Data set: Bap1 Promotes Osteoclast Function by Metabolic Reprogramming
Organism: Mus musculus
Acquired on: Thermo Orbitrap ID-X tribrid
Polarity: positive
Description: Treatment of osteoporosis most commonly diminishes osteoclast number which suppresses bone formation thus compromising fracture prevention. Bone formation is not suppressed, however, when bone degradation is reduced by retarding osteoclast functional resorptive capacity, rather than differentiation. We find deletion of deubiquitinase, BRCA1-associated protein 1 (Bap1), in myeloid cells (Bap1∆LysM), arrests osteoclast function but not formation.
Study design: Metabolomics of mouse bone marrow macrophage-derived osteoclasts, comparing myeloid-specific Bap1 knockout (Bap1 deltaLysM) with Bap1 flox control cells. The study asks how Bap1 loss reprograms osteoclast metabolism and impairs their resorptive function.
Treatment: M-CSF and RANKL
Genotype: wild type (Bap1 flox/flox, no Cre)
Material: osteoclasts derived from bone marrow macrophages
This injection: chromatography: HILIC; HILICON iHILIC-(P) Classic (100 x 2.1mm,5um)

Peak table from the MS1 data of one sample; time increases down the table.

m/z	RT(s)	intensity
387.234	295	5.2e4
488.283	295	5.1e4
437.214	295	4.5e4
178.071	295	4.4e4
470.272	295	4.3e4
327.700	295	4.3e4
248.132	295	4.0e4
531.408	295	3.6e4
427.192	295	2.9e4
557.329	295	2.6e4
791.360	295	2.3e4
214.144	295	1.7e4
322.187	297	1.5e5
264.108	297	1.2e5
425.177	297	1.0e5
419.240	297	8.5e4
332.711	297	5.9e4
294.690	297	5.9e4
167.034	297	5.6e4
593.205	297	5.6e4
808.585	297	4.5e4
443.214	297	4.2e4
504.257	297	3.7e4
430.771	297	3.5e4
196.133	297	2.1e4
298.187	297	2.1e4
605.340	297	2.0e4
258.650	297	1.7e4
173.479	298	1.9e5
641.201	298	1.5e5
400.227	298	1.3e5
197.044	298	1.2e5
430.277	298	1.0e5
636.246	298	9.8e4
121.028	298	9.2e4
391.234	298	8.4e4
194.085	298	8.3e4
442.266	298	8.1e4
672.362	298	7.5e4
196.060	298	7.4e4
262.669	298	7.3e4
760.585	298	7.3e4
505.280	298	6.8e4
250.092	298	6.4e4
399.698	298	6.3e4
232.082	298	6.2e4
437.251	298	6.0e4
215.055	298	6.0e4
782.569	298	5.9e4
501.340	298	5.8e4
581.287	298	5.4e4
125.071	298	5.2e4
151.039	298	5.0e4
196.073	298	5.0e4
501.314	298	4.7e4
713.322	298	4.7e4
464.261	298	4.4e4
458.297	298	4.1e4
529.334	298	3.5e4
732.553	298	3.5e4
152.071	298	2.8e4
400.244	298	2.8e4
122.071	298	2.8e4
480.281	298	2.8e4
602.362	298	2.6e4
226.180	298	2.6e4
150.055	298	2.4e4
613.810	298	2.3e4
148.097	298	2.2e4
558.361	298	2.1e4
615.187	298	2.1e4
182.045	298	1.9e4
111.067	298	1.8e4
274.089	300	1.8e5
229.155	300	1.2e5
557.341	300	1.1e5
473.272	300	1.1e5
543.314	300	8.7e4
563.282	300	7.8e4
143.082	300	7.4e4
214.071	300	6.5e4
654.357	300	6.5e4
361.221	300	6.0e4
414.087	300	6.0e4
412.735	300	5.4e4
705.346	300	5.0e4
473.308	300	4.8e4
513.339	300	3.8e4
599.304	300	3.7e4
179.034	300	3.5e4
336.110	300	3.0e4
515.330	300	2.9e4
319.703	300	2.4e4
228.650	300	1.8e4
432.238	300	1.7e4
574.308	302	1.2e5
399.235	302	1.0e5
587.315	302	9.8e4
762.425	302	5.9e4
798.736	302	5.1e4
